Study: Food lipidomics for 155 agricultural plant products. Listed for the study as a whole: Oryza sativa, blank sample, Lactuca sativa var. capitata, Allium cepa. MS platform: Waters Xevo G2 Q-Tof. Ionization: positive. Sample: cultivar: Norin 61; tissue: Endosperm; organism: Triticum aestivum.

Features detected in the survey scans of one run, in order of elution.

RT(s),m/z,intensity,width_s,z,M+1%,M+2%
681,993.8764,9.9e2,3,-,-,-
681,371.3168,1.4e3,4,-,-,-
681,329.0007,8.1e2,2,-,-,-
682,413.2707,6.6e2,3,-,-,-
682,449.3423,1.0e3,3,-,-,-
682,994.8687,7.3e2,4,-,-,-
682,183.0988,1.2e3,2,-,-,-
683,245.1401,1.0e3,1,-,-,-
683,195.1219,1.3e3,2,-,-,-
683,1056.9539,8.0e2,2,-,-,-
683,167.0338,6.0e2,1,-,-,-
683,185.1215,8.2e2,3,-,-,-
684,449.3285,7.7e2,3,-,-,-
684,994.9124,6.8e2,2,-,-,-
684,183.1031,6.4e2,2,-,-,-
684,1019.8954,5.9e2,6,-,-,-
684,205.0830,5.9e2,3,-,-,-
685,1016.9434,1.6e3,2,-,-,-
685,951.9062,5.8e2,2,-,-,-
685,213.1422,5.8e2,2,-,-,-
685,1055.9654,6.0e2,5,-,-,-
685,123.0797,7.1e2,3,-,-,-
686,141.0910,6.6e2,2,-,-,-
686,371.3095,9.0e2,2,-,-,-
686,429.2392,7.2e2,1,-,-,-
686,940.8839,6.7e2,4,-,-,-
686,205.0866,9.1e2,1,-,-,-
687,211.1354,1.1e3,2,-,-,-
687,399.3423,1.0e3,2,-,-,-
687,977.9023,7.1e2,3,-,-,-
687,428.3900,6.3e2,3,-,-,-
687,293.1797,6.2e2,2,-,-,-
687,139.0489,7.9e2,4,-,-,-
687,237.1750,7.0e2,2,-,-,-
687,478.3628,7.4e2,2,-,-,-
687,185.1175,6.0e2,2,-,-,-
687,171.1315,5.9e2,1,-,-,-
688,371.3159,1.3e3,4,-,-,-
688,444.4062,1.0e3,4,-,-,-
688,195.1265,9.2e2,5,-,-,-
688,102.0928,8.6e2,2,-,-,-
688,257.1406,8.0e2,2,-,-,-
688,255.1611,6.3e2,2,-,-,-
689,976.9297,1.3e3,2,1,39,17
689,211.1320,7.1e2,4,-,-,-
689,420.3187,1.7e3,6,-,-,-
689,169.0895,1.1e3,3,-,-,-
689,449.3368,8.2e2,7,-,-,-
689,977.9230,8.0e2,4,-,-,-
690,241.1470,7.3e2,3,-,-,-
690,199.1684,5.8e2,2,-,-,-
691,169.0866,1.4e3,7,-,-,-
691,127.0783,9.5e2,2,-,-,-
691,183.1040,6.9e2,2,-,-,-
691,338.3398,8.8e2,2,-,-,-
692,111.0816,7.5e2,1,-,-,-
692,225.1088,6.8e2,2,-,-,-
692,428.3878,6.3e2,3,-,-,-
692,183.0996,9.9e2,1,-,-,-
692,1003.9268,7.2e2,3,-,-,-
692,449.3444,9.5e2,6,-,-,-
692,384.3373,8.9e2,2,-,-,-
692,227.1353,8.2e2,3,-,-,-
692,198.1589,6.0e2,1,-,-,-
692,310.2315,7.7e2,1,-,-,-
692,205.0892,6.3e2,5,-,-,-
692,123.0842,6.2e2,3,-,-,-
692,429.2385,5.9e2,2,-,-,-
692,181.0917,5.9e2,2,-,-,-
692,874.7733,5.8e2,4,1,34,-
693,399.3494,1.4e3,3,-,-,-
693,171.1492,1.3e3,12,-,-,-
693,114.0914,6.5e2,6,-,-,-
693,119.0908,5.9e2,4,-,-,-
693,371.3120,8.2e2,2,-,-,-
693,227.1276,1.0e3,18,-,-,-
693,1042.9715,7.4e2,3,-,-,-
693,449.3302,6.6e2,1,-,-,-
694,129.0993,1.1e3,2,-,-,-
694,371.3181,8.1e2,3,-,-,-
694,209.1158,6.6e2,4,-,-,-
694,1040.9589,1.7e3,7,-,-,-
694,157.0880,6.7e2,5,-,-,-
694,211.1351,7.4e2,1,-,-,-
694,155.1093,6.7e2,4,-,-,-
694,117.0920,6.4e2,2,-,-,-
695,399.3467,1.1e3,5,-,-,-
695,183.1029,1.0e3,8,-,-,-
695,237.1676,7.7e2,4,-,-,-
695,1041.9554,1.3e3,7,-,-,-
695,873.7571,6.6e2,1,-,-,-
695,229.2006,5.9e2,2,-,-,-
696,213.1111,6.9e2,5,-,-,-
696,195.1256,1.1e3,5,-,-,-
696,450.3612,7.7e2,2,-,-,-
696,244.1497,6.1e2,2,-,-,-
696,185.1197,6.1e2,3,-,-,-
696,150.0244,6.0e2,2,-,-,-
696,167.1089,6.4e2,6,-,-,-
697,151.0984,9.3e2,7,-,-,-
697,223.1331,6.0e2,5,-,-,-
697,902.8185,5.8e2,2,-,-,-
697,123.0801,9.1e2,2,-,-,-
698,309.2301,6.9e2,5,-,-,-
698,267.1462,6.5e2,2,-,-,-
698,225.1123,6.3e2,3,-,-,-
698,449.3407,1.2e3,2,-,-,-
698,260.1520,7.1e2,4,-,-,-
698,293.1923,6.3e2,4,-,-,-
698,279.1620,1.6e3,3,-,-,-
698,205.0880,7.4e2,4,-,-,-
698,195.1211,7.2e2,2,-,-,-
698,229.1398,6.2e2,3,-,-,-
699,130.1608,6.0e2,2,-,-,-
699,199.1731,5.8e2,5,-,-,-
699,227.1309,8.7e2,5,-,-,-
699,163.1339,6.0e2,2,-,-,-
700,211.1351,9.9e2,4,-,-,-
700,164.9577,8.3e2,2,-,-,-
700,169.0835,8.6e2,3,-,-,-
700,399.3437,1.1e3,5,-,-,-
700,1002.9384,9.2e2,4,1,69,-
700,874.7828,6.6e2,3,-,-,-
701,155.1090,8.3e2,3,-,-,-
701,114.0906,6.7e2,2,-,-,-
701,141.0902,8.2e2,2,-,-,-
701,212.1362,6.5e2,2,-,-,-
701,450.3510,6.0e2,3,-,-,-
702,195.1240,1.1e3,4,-,-,-
702,117.0922,6.1e2,7,-,-,-
702,207.1591,7.1e2,4,-,-,-
703,444.4030,8.3e2,9,-,-,-
703,420.3232,1.4e3,5,-,-,-
703,139.0416,9.7e2,2,-,-,-
703,237.1734,7.3e2,4,-,-,-
704,399.3496,1.1e3,2,-,-,-
704,964.9182,1.3e3,5,-,-,-
704,101.0603,9.8e2,1,-,-,-
704,150.0290,8.6e2,2,-,-,-
704,205.0866,7.5e2,5,-,-,-
704,449.3344,9.5e2,7,-,-,-
704,428.3823,7.3e2,14,-,-,-
704,205.0815,6.5e2,2,-,-,-
704,260.1523,6.3e2,3,-,-,-
705,413.2616,7.7e2,1,-,-,-
705,167.1062,6.4e2,8,-,-,-
705,824.7584,1.0e3,2,-,-,-
705,156.1129,5.8e2,6,-,-,-
705,990.9305,1.2e3,2,-,-,-
705,371.3160,1.1e3,4,-,-,-
706,874.7866,1.1e3,1,-,-,-
706,151.0994,1.1e3,7,-,-,-
706,309.2325,7.3e2,2,-,-,-
707,171.1489,1.4e3,7,-,-,-
707,211.1340,1.1e3,9,-,-,-
707,393.2874,8.1e2,1,-,-,-
707,237.1541,1.0e3,1,-,-,-
707,338.3444,5.9e2,4,-,-,-
707,157.0878,7.9e2,2,-,-,-
707,239.1241,6.4e2,3,-,-,-
707,251.1874,1.8e3,2,-,-,-
708,187.0961,6.5e2,3,-,-,-
708,991.9386,1.5e3,6,-,-,-
708,822.7630,9.7e2,1,-,-,-
708,1032.9674,6.2e2,2,-,-,-
708,197.1198,6.1e2,2,-,-,-
708,193.1438,1.6e3,6,-,-,-
709,151.0968,1.3e3,8,-,-,-
709,155.1098,1.3e3,1,-,-,-
709,413.2673,9.4e2,5,-,-,-
709,251.1784,1.4e3,2,-,-,-
709,371.3125,1.1e3,3,-,-,-
709,965.9312,9.1e2,3,-,-,-
709,215.1332,7.5e2,2,-,-,-
710,450.3355,6.1e2,3,-,-,-
710,129.1013,1.3e3,2,-,-,-
710,102.0923,7.9e2,8,-,-,-
710,171.0997,5.8e2,3,-,-,-
710,155.1062,7.0e2,2,-,-,-
710,225.1101,7.7e2,1,-,-,-
710,211.1370,7.4e2,4,-,-,-
710,244.1943,6.1e2,1,-,-,-
711,1018.9715,5.9e2,2,-,-,-
711,444.4090,8.3e2,6,-,-,-
711,101.0614,6.2e2,5,-,-,-
711,1042.9743,5.8e2,2,-,-,-
712,244.1548,7.2e2,2,-,-,-
712,280.1593,6.2e2,4,-,-,-
712,267.1710,6.1e2,1,-,-,-
712,195.1272,8.3e2,2,-,-,-
712,157.0859,7.0e2,2,-,-,-
712,182.1874,6.6e2,2,-,-,-
712,413.2739,7.5e2,1,-,-,-
713,139.0486,6.9e2,6,-,-,-
713,371.3137,9.4e2,2,-,-,-
713,808.7285,8.9e2,2,-,-,-
713,259.1233,8.3e2,2,-,-,-
713,450.3508,7.1e2,2,-,-,-
713,1018.9667,6.4e2,6,-,-,-
714,239.1250,8.1e2,4,-,-,-
